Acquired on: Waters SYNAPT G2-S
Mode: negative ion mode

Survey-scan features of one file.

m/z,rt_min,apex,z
346.0593,5.71,1.1e6,-
325.0940,5.71,6.6e5,-
404.1899,5.74,2.2e7,1
391.1058,5.74,2.0e6,-
517.1321,5.74,1.2e6,-
319.1356,5.74,8.7e5,-
217.1065,5.74,7.7e5,-
293.0614,5.77,1.6e7,1
367.0467,5.77,1.5e6,-
309.0993,5.77,1.1e6,-
228.0333,5.77,7.0e5,-
283.0807,5.81,6.6e7,1
435.1377,5.81,6.8e6,1
231.0758,5.81,5.3e6,-
184.0971,5.81,3.5e6,-
175.0240,5.81,2.3e6,-
113.0238,5.81,1.9e6,-
335.1236,5.81,1.8e6,-
479.1523,5.81,8.9e5,-
172.0970,5.84,3.5e6,-
235.0996,5.84,1.3e6,-
333.1038,5.84,6.6e5,-
437.0885,5.88,1.6e7,1
347.1353,5.88,2.3e6,-
407.0638,5.88,1.9e6,-
373.1259,5.88,1.7e6,-
253.0733,5.88,1.3e6,-
215.0912,5.88,8.5e5,-
453.0834,5.91,9.9e7,1
475.0647,5.91,2.1e6,1
285.0060,5.91,1.4e6,-
240.1227,5.91,1.3e6,-
929.1477,5.91,1.1e6,-
573.0306,5.91,9.0e5,-
205.1071,5.91,8.4e5,-
491.0393,5.91,7.9e5,-
945.1216,5.91,6.4e5,-
423.0870,5.94,9.6e5,-
420.0734,5.99,2.9e6,-
365.0823,5.99,1.2e6,-
223.0638,5.99,9.5e5,1
421.1824,5.99,8.3e5,-
418.2047,6.02,4.8e6,-
590.2769,6.02,1.3e6,1
547.1402,6.02,9.9e5,-
128.1074,6.02,9.2e5,-
378.1723,6.02,9.1e5,-
341.1214,6.02,8.1e5,-
723.1670,6.02,7.0e5,-
499.2452,6.02,6.4e5,-
187.0059,6.06,5.1e7,1
172.0972,6.06,3.8e7,1
347.1824,6.06,8.0e6,-
245.0108,6.06,4.2e6,1
171.1017,6.06,2.3e6,-
347.1287,6.06,2.2e6,1
107.0495,6.06,1.7e6,1
251.1005,6.06,1.5e6,-
328.0842,6.06,1.5e6,-
165.0550,6.06,1.3e6,1
521.1952,6.06,9.4e5,-
293.0140,6.06,9.2e5,-
399.1212,6.06,8.1e5,-
374.1336,6.09,2.7e6,-
242.1386,6.09,2.4e6,-
299.0572,6.09,1.2e6,-
416.1889,6.09,8.8e5,-
313.0913,6.12,5.4e6,-
407.0540,6.12,3.1e6,-
417.0473,6.12,2.5e6,-
423.1072,6.16,2.2e6,1
475.1571,6.16,1.8e6,1
217.0161,6.16,1.2e6,1
359.1317,6.16,1.2e6,1
228.1227,6.16,1.1e6,-
331.1502,6.16,1.0e6,-
219.1218,6.16,7.7e5,-
345.1516,6.16,7.7e5,-
665.1644,6.16,6.7e5,-
523.2139,6.19,1.0e7,1
505.1320,6.19,3.1e6,-
709.1877,6.19,9.5e5,-
535.1734,6.19,7.0e5,-
635.1926,6.22,4.2e7,1
823.2030,6.22,5.3e6,1
734.8810,6.22,4.4e6,-
733.1596,6.22,3.9e6,-
204.0655,6.22,3.0e6,-
217.1067,6.22,2.7e6,1
369.0628,6.22,1.5e6,-
330.0997,6.22,9.0e5,-
577.2938,6.26,3.3e6,-
510.1044,6.29,4.6e6,-
222.0757,6.29,4.6e6,-
482.1984,6.29,1.1e6,1
537.1978,6.29,8.7e5,-
317.1080,6.29,7.3e5,-
380.1719,6.29,6.4e5,-
549.1574,6.34,4.3e6,1
349.1488,6.34,2.6e6,-
